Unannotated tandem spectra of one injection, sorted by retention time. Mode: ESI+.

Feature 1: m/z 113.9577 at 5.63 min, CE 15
66.0040 Th / 100;
72.9281 Th / 88

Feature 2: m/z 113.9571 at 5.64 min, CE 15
70.8875 Th / 100;
78.7786 Th / 48;
75.6832 Th / 40;
65.6362 Th / 35;
74.0530 Th / 30;
111.1716 Th / 29;
67.6027 Th / 25;
72.0850 Th / 22;
99.2739 Th / 21;
79.7402 Th / 15

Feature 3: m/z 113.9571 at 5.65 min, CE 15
86.5104 Th / 100;
51.9375 Th / 22

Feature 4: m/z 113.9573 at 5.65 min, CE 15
58.2144 Th / 100;
94.6892 Th / 89;
64.1769 Th / 71;
86.5055 Th / 45;
59.1245 Th / 40;
69.6105 Th / 40;
78.6948 Th / 38;
80.6029 Th / 35

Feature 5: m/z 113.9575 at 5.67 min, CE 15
58.6404 Th / 100;
55.8170 Th / 81;
100.3540 Th / 81;
70.0878 Th / 79;
76.3632 Th / 75;
105.7723 Th / 58;
73.6673 Th / 44;
59.0434 Th / 35;
84.7181 Th / 33;
94.7243 Th / 28;
57.9668 Th / 26;
63.1670 Th / 26;
102.2448 Th / 25

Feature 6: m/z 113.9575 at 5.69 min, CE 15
96.1433 Th / 100

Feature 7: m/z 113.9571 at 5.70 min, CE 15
67.5717 Th / 100;
81.3625 Th / 79;
111.2200 Th / 66;
64.5246 Th / 62;
77.1788 Th / 62;
54.8824 Th / 60;
108.9923 Th / 60;
87.7914 Th / 26;
89.2150 Th / 26

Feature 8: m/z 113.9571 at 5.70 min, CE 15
105.8557 Th / 100

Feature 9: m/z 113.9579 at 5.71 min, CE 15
100.8814 Th / 100;
108.9783 Th / 87;
87.0887 Th / 64;
71.0820 Th / 42

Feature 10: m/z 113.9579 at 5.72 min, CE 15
95.5798 Th / 100;
89.9864 Th / 85

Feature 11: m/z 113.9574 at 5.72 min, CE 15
94.0583 Th / 100;
82.9931 Th / 54;
91.9803 Th / 33;
58.0639 Th / 30;
77.8758 Th / 26

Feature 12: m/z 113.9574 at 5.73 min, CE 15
53.0914 Th / 100;
66.1488 Th / 20

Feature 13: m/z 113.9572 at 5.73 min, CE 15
83.0273 Th / 100;
107.1253 Th / 87;
59.9250 Th / 50;
68.9649 Th / 50;
51.9079 Th / 34;
89.8873 Th / 32;
86.9846 Th / 23

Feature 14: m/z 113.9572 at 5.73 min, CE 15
97.2710 Th / 100

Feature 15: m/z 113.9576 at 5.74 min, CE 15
69.0594 Th / 100;
83.0648 Th / 84;
56.0318 Th / 69;
60.9617 Th / 51

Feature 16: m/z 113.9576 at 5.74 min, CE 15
67.3205 Th / 100;
105.2334 Th / 18

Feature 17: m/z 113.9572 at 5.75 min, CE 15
64.0391 Th / 100;
106.0918 Th / 77;
67.9852 Th / 56;
108.0378 Th / 56;
108.1493 Th / 36

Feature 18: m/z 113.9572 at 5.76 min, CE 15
101.0781 Th / 100

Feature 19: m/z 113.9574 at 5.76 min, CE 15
93.9726 Th / 100;
103.8554 Th / 73;
58.1183 Th / 67;
85.0447 Th / 49;
82.2367 Th / 47;
55.6036 Th / 44;
61.1052 Th / 38;
62.3863 Th / 27;
108.2925 Th / 27;
50.2696 Th / 20;
57.7821 Th / 19;
69.1970 Th / 17;
66.5657 Th / 13;
83.6832 Th / 13

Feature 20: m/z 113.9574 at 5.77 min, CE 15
70.5456 Th / 100

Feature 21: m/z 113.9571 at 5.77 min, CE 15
65.3126 Th / 100;
70.7687 Th / 94;
73.8963 Th / 74;
65.1341 Th / 66;
106.3755 Th / 61;
97.1741 Th / 49;
90.9050 Th / 46;
75.1810 Th / 40;
56.5329 Th / 34;
105.4044 Th / 29;
58.2894 Th / 26;
80.4266 Th / 26;
90.3103 Th / 22;
95.7644 Th / 22;
94.6705 Th / 21;
73.5754 Th / 19;
52.0666 Th / 18;
81.8074 Th / 18;
90.3525 Th / 18

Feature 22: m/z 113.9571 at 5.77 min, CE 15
50.5637 Th / 100

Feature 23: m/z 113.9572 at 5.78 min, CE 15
87.8770 Th / 100;
82.9114 Th / 94;
50.9529 Th / 39;
96.0825 Th / 37;
58.9252 Th / 35;
64.8833 Th / 31

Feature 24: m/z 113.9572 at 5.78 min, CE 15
114.3648 Th / 100

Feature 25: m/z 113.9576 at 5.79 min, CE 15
90.5689 Th / 100;
65.7773 Th / 90;
90.1294 Th / 72;
63.4722 Th / 62;
57.6477 Th / 54;
76.0334 Th / 41;
92.4518 Th / 41;
60.5569 Th / 38;
96.2242 Th / 35;
59.7351 Th / 31;
75.3668 Th / 29;
111.7012 Th / 29;
106.1890 Th / 28;
68.0317 Th / 24;
98.5091 Th / 24

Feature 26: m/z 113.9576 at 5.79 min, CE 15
53.1626 Th / 100;
76.4523 Th / 53;
57.7187 Th / 41;
63.6285 Th / 41

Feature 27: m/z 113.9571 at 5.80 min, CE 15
88.4912 Th / 100;
66.0911 Th / 85;
67.3982 Th / 83;
54.2355 Th / 79;
78.8037 Th / 68;
98.3042 Th / 64;
65.4141 Th / 49;
55.2340 Th / 49;
106.6373 Th / 47;
76.2789 Th / 46;
93.3364 Th / 45;
97.2948 Th / 39;
54.0133 Th / 34;
98.0962 Th / 34;
109.2589 Th / 34;
63.4926 Th / 31;
77.5267 Th / 20

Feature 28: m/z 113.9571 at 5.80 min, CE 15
95.5362 Th / 100

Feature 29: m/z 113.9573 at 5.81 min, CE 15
108.9414 Th / 100;
102.9511 Th / 70;
87.0462 Th / 59;
61.9041 Th / 21;
101.0622 Th / 21

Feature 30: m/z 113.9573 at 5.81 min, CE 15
50.6407 Th / 100

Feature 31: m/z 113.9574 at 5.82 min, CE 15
87.8855 Th / 100;
106.0070 Th / 54;
71.0265 Th / 35;
111.9022 Th / 31

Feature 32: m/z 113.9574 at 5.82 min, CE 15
87.5767 Th / 100

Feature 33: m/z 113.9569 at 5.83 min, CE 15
106.4117 Th / 100;
91.7700 Th / 74;
64.6033 Th / 48;
72.4511 Th / 44;
61.8714 Th / 39;
94.4166 Th / 35;
110.0315 Th / 31;
92.0445 Th / 30;
102.4582 Th / 24;
95.3384 Th / 22;
99.3842 Th / 17;
89.0313 Th / 14;
58.6313 Th / 14

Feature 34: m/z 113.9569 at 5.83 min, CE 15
61.4792 Th / 100

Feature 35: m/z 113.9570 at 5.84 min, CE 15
64.8940 Th / 100;
68.5655 Th / 66;
76.6248 Th / 44;
101.3418 Th / 43;
77.5004 Th / 36;
84.6068 Th / 28;
61.2504 Th / 26;
52.3906 Th / 22

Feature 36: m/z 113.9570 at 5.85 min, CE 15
67.2287 Th / 100

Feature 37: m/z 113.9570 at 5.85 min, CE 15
112.0930 Th / 100;
75.8957 Th / 63;
96.0397 Th / 39;
81.9117 Th / 34;
61.0408 Th / 24

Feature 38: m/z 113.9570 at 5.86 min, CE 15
66.7731 Th / 100

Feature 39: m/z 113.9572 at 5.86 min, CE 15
70.9432 Th / 100;
105.5903 Th / 74;
57.1834 Th / 63;
77.6443 Th / 50;
82.4383 Th / 44;
50.6345 Th / 37;
90.1504 Th / 33;
59.6378 Th / 33;
64.0894 Th / 30;
100.8385 Th / 29;
110.6853 Th / 27;
56.1457 Th / 22;
77.5334 Th / 21;
111.7705 Th / 17;
62.8542 Th / 15;
81.7773 Th / 14

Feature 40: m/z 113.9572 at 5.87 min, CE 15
64.6354 Th / 100;
77.1815 Th / 5

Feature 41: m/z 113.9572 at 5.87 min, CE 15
75.0290 Th / 100;
76.0597 Th / 63;
56.9973 Th / 61;
94.8773 Th / 58;
57.9621 Th / 53

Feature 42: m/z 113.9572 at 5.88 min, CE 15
113.4561 Th / 100

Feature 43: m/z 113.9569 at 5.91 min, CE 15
72.9309 Th / 100;
67.9546 Th / 85;
51.9621 Th / 76;
93.0340 Th / 42

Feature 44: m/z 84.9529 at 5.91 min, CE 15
56.5459 Th / 100

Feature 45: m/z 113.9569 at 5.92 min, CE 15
91.0453 Th / 100

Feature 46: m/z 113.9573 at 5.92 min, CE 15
69.5221 Th / 100;
106.7072 Th / 76;
60.8514 Th / 49;
99.5403 Th / 37;
97.8453 Th / 36;
64.3804 Th / 29;
72.9319 Th / 29;
60.7498 Th / 28;
70.0536 Th / 28;
68.7851 Th / 23;
63.5996 Th / 22;
101.5063 Th / 21;
111.5153 Th / 21;
111.1877 Th / 20;
74.4685 Th / 19;
52.0395 Th / 16;
65.5485 Th / 16;
86.8573 Th / 14

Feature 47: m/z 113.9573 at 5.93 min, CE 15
91.9809 Th / 100

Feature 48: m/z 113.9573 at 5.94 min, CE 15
59.0402 Th / 100;
62.0118 Th / 45;
84.9256 Th / 32;
86.0889 Th / 25;
108.0746 Th / 23

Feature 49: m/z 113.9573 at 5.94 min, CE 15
110.2373 Th / 100;
69.7555 Th / 68

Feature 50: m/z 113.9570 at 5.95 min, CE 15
98.0108 Th / 100;
100.9044 Th / 91;
80.9398 Th / 26;
91.9847 Th / 24

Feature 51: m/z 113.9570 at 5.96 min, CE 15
73.3244 Th / 100;
70.8939 Th / 16

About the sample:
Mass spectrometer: Waters SYNAPT G2-S
